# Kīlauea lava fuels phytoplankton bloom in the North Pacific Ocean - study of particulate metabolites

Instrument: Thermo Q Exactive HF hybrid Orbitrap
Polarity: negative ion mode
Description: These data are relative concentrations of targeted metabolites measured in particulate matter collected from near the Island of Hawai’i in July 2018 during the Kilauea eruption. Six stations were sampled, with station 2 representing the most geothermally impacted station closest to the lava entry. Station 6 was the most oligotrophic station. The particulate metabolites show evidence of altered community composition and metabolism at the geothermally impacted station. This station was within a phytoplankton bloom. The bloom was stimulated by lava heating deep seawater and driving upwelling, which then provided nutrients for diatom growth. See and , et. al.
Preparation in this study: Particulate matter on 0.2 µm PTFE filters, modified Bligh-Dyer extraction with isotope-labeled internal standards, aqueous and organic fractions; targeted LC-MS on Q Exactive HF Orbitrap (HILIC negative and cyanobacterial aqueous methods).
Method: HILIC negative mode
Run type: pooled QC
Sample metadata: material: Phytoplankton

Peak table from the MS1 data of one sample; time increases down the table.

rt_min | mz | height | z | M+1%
0.09 | 129.0912 | 2.6e5 | - | -
0.09 | 129.0548 | 2.3e5 | - | -
0.09 | 143.0707 | 1.6e5 | - | -
0.09 | 94.9939 | 1.3e5 | - | -
0.09 | 125.0598 | 1.2e5 | - | -
0.09 | 165.0406 | 1.1e5 | - | -
0.13 | 99.0189 | 3.0e5 | - | -
0.13 | 96.0080 | 3.0e5 | - | -
0.13 | 92.0242 | 2.9e5 | - | -
0.13 | 95.0239 | 2.9e5 | - | -
0.13 | 72.0079 | 2.8e5 | - | -
0.13 | 97.0396 | 2.4e5 | - | -
0.13 | 115.0026 | 1.9e5 | - | -
0.13 | 110.0237 | 1.6e5 | - | -
0.13 | 165.0187 | 1.5e5 | - | -
0.13 | 114.0186 | 1.5e5 | - | -
0.13 | 138.9096 | 1.3e5 | - | -
0.13 | 68.9946 | 1.2e5 | - | -
0.13 | 89.0233 | 1.1e5 | - | -
0.15 | 60.9662 | 1.6e5 | - | -
0.15 | 157.0864 | 1.2e5 | - | -
0.16 | 328.0170 | 3.0e5 | - | -
0.16 | 227.8163 | 1.7e5 | - | -
0.16 | 196.8850 | 1.3e5 | - | -
0.18 | 427.9424 | 2.1e5 | - | -
0.18 | 143.9148 | 1.2e5 | - | -
0.18 | 61.0049 | 1.1e5 | - | -
0.19 | 256.8466 | 1.9e5 | - | -
0.21 | 60.9566 | 2.1e5 | - | -
0.26 | 107.0492 | 1.5e5 | - | -
0.26 | 176.8947 | 1.2e5 | - | -
0.26 | 84.0079 | 9.2e4 | - | -
0.29 | 60.8695 | 2.9e5 | - | -
0.31 | 107.0353 | 2.9e5 | - | -
0.31 | 206.1630 | 8.7e4 | - | -
0.31 | 102.0549 | 8.3e4 | - | -
0.31 | 125.8991 | 6.7e4 | - | -
0.32 | 92.0495 | 3.0e5 | - | -
0.32 | 103.0390 | 2.7e5 | - | -
0.32 | 192.9110 | 2.0e5 | - | -
0.32 | 283.6380 | 1.5e5 | - | -
0.32 | 211.2818 | 1.3e5 | - | -
0.32 | 212.8725 | 1.1e5 | - | -
0.34 | 233.1546 | 1.2e5 | - | -
0.34 | 77.9685 | 1.0e5 | - | -
0.34 | 160.8920 | 7.8e4 | - | -
0.35 | 61.0022 | 2.9e5 | - | -
0.35 | 283.6291 | 1.1e5 | - | -
0.35 | 151.0393 | 8.4e4 | - | -
0.37 | 61.0270 | 2.1e5 | - | -
0.37 | 60.9475 | 2.0e5 | - | -
0.39 | 61.0359 | 1.7e5 | - | -
0.39 | 84.0079 | 9.9e4 | - | -
0.39 | 79.9562 | 9.9e4 | - | -
0.39 | 239.8712 | 8.7e4 | - | -
0.40 | 60.9572 | 1.6e5 | - | -
0.40 | 250.1452 | 1.3e5 | - | -
0.40 | 560.8775 | 8.0e4 | - | -
0.42 | 132.8670 | 1.0e5 | - | -
0.42 | 60.9740 | 9.9e4 | - | -
0.44 | 206.1630 | 7.9e4 | - | -
0.45 | 61.0097 | 1.2e5 | - | -
0.45 | 178.8420 | 6.4e4 | - | -
0.47 | 96.0080 | 9.0e4 | - | -
0.48 | 89.0233 | 1.0e5 | - | -
0.50 | 107.0353 | 1.9e5 | - | -
0.50 | 227.8065 | 1.3e5 | - | -
0.50 | 212.1325 | 9.5e4 | - | -
0.50 | 222.9697 | 9.2e4 | - | -
0.50 | 135.0349 | 7.9e4 | - | -
0.52 | 102.0550 | 9.9e4 | - | -
0.55 | 237.8715 | 1.5e5 | - | -
0.56 | 227.8003 | 1.4e5 | - | -
0.56 | 61.0087 | 1.1e5 | - | -
0.56 | 77.9685 | 9.3e4 | - | -
0.58 | 79.9562 | 8.1e4 | - | -
0.58 | 242.8734 | 8.1e4 | - | -
0.59 | 152.0346 | 1.3e5 | - | -
0.59 | 60.9737 | 8.6e4 | - | -
0.61 | 196.9032 | 1.4e5 | - | -
0.63 | 473.2835 | 1.2e5 | - | -
0.63 | 281.2490 | 8.2e4 | - | -
0.63 | 239.1135 | 6.3e4 | - | -
0.64 | 60.9672 | 3.0e5 | - | -
0.64 | 60.9795 | 1.1e5 | - | -
0.64 | 96.0079 | 8.5e4 | - | -
0.64 | 212.2375 | 6.7e4 | - | -
0.69 | 336.3280 | 1.8e5 | - | -
0.69 | 118.9318 | 7.1e4 | - | -
0.71 | 72.9919 | 1.1e5 | - | -
0.72 | 227.7965 | 1.1e5 | - | -
0.72 | 235.9539 | 9.0e4 | - | -
0.72 | 135.0291 | 7.3e4 | - | -
0.74 | 117.0911 | 9.4e4 | - | -
0.74 | 176.8947 | 6.5e4 | - | -
0.75 | 227.2015 | 1.4e5 | - | -
0.75 | 256.0862 | 1.1e5 | - | -
0.75 | 165.0186 | 7.5e4 | - | -
0.77 | 173.9569 | 1.1e5 | - | -
0.77 | 273.8840 | 7.4e4 | - | -
0.77 | 311.1692 | 6.9e4 | - | -
0.79 | 60.9670 | 2.9e5 | - | -
0.82 | 239.8712 | 8.4e4 | - | -
0.83 | 160.9109 | 6.3e4 | - | -
0.85 | 227.7947 | 1.3e5 | - | -
0.85 | 96.9837 | 9.8e4 | - | -
0.85 | 265.1485 | 8.5e4 | - | -
0.88 | 74.9926 | 1.2e5 | - | -
0.90 | 118.9318 | 5.0e4 | - | -
0.91 | 60.9672 | 2.8e5 | - | -
0.91 | 206.1630 | 8.5e4 | - | -
0.93 | 280.2650 | 1.1e5 | - | -
0.95 | 60.9569 | 1.8e5 | - | -
0.95 | 355.0986 | 1.2e5 | - | -
0.96 | 242.8733 | 8.8e4 | - | -
0.96 | 137.0267 | 6.2e4 | - | -
0.98 | 227.7901 | 1.3e5 | - | -
0.98 | 232.9248 | 8.1e4 | - | -
0.99 | 101.0233 | 8.5e4 | - | -
0.99 | 158.9111 | 6.2e4 | - | -
1.01 | 61.0021 | 3.0e5 | - | -
1.01 | 107.0492 | 8.6e4 | - | -
1.01 | 125.8990 | 7.7e4 | - | -
1.01 | 273.0764 | 6.8e4 | - | -
1.03 | 102.0550 | 1.1e5 | - | -
1.03 | 426.8386 | 6.3e4 | - | -
1.03 | 132.8669 | 4.9e4 | - | -
1.06 | 83.0239 | 3.0e5 | - | -
1.06 | 61.0271 | 2.3e5 | - | -
1.06 | 109.0397 | 1.6e5 | - | -
1.06 | 235.9537 | 7.4e4 | - | -
1.06 | 71.0126 | 6.7e4 | - | -
1.07 | 61.0094 | 1.2e5 | - | -
1.07 | 115.0391 | 8.3e4 | - | -
1.07 | 174.9541 | 5.8e4 | - | -
1.09 | 60.8695 | 3.0e5 | - | -
1.09 | 87.0076 | 1.0e5 | - | -
1.09 | 164.0347 | 1.0e5 | - | -
1.09 | 79.9561 | 7.3e4 | - | -
1.10 | 61.0360 | 1.4e5 | - | -
1.10 | 346.8724 | 6.3e4 | - | -
1.12 | 227.7866 | 1.4e5 | - | -
1.12 | 72.9920 | 1.0e5 | - | -
1.13 | 101.0233 | 6.7e4 | - | -
1.13 | 117.0183 | 6.4e4 | - | -
1.13 | 411.0905 | 5.8e4 | - | -
1.16 | 311.1694 | 6.8e4 | - | -
1.18 | 78.9657 | 9.8e4 | - | -
1.20 | 63.9996 | 8.8e4 | - | -
1.21 | 132.0557 | 1.1e5 | - | -
1.21 | 96.9838 | 9.0e4 | - | -
1.21 | 381.2044 | 5.4e4 | - | -
1.23 | 91.0290 | 8.6e4 | - | -
1.24 | 60.9790 | 9.8e4 | - | -
1.24 | 428.8378 | 8.3e4 | - | -
1.26 | 239.8712 | 9.5e4 | - | -
1.26 | 148.1124 | 7.2e4 | - | -
1.28 | 233.1546 | 1.0e5 | - | -
1.31 | 109.0397 | 1.3e5 | - | -
1.31 | 162.8927 | 4.5e4 | - | -
1.32 | 61.0072 | 1.0e5 | - | -
1.32 | 232.9248 | 7.1e4 | - | -
1.36 | 366.0359 | 1.0e5 | - | -
1.36 | 236.8708 | 8.8e4 | - | -
1.36 | 208.9344 | 8.0e4 | - | -
1.37 | 328.0170 | 1.0e5 | - | -
1.37 | 135.0291 | 6.3e4 | - | -
1.39 | 60.9755 | 9.0e4 | - | -
1.39 | 72.9920 | 7.2e4 | - | -
1.44 | 101.0233 | 7.6e4 | - | -
1.44 | 132.8670 | 6.7e4 | - | -
1.45 | 61.0037 | 1.4e5 | - | -
1.45 | 79.9562 | 7.5e4 | - | -
1.47 | 317.1402 | 2.0e5 | - | -
1.47 | 242.8733 | 8.7e4 | - | -
1.47 | 562.8750 | 8.2e4 | - | -
1.48 | 426.8390 | 9.3e4 | - | -
1.48 | 265.1484 | 8.7e4 | - | -
1.50 | 173.9570 | 1.2e5 | - | -
1.50 | 192.0458 | 9.9e4 | - | -
1.50 | 117.0183 | 8.0e4 | - | -
1.50 | 107.0491 | 7.9e4 | - | -
1.50 | 165.0187 | 6.6e4 | - | -
1.52 | 158.9111 | 5.8e4 | - | -
1.53 | 109.0397 | 2.5e5 | - | -
1.53 | 194.9396 | 1.2e5 | - | -
1.53 | 239.0598 | 9.5e4 | - | -
1.55 | 251.0961 | 2.5e5 | - | -
1.55 | 60.9671 | 2.4e5 | - | -
1.55 | 247.1013 | 1.6e5 | - | -
1.55 | 305.0823 | 9.3e4 | - | -
1.55 | 115.0391 | 6.9e4 | - | -
1.56 | 238.1086 | 9.5e4 | - | -
1.56 | 311.1694 | 7.9e4 | - | -
1.58 | 143.9148 | 9.2e4 | - | -
1.58 | 235.9538 | 7.6e4 | - | -
1.58 | 273.0767 | 5.2e4 | - | -
1.60 | 239.1292 | 1.5e5 | - | -
1.61 | 278.1433 | 2.5e5 | - | -
1.61 | 371.1654 | 1.8e5 | - | -
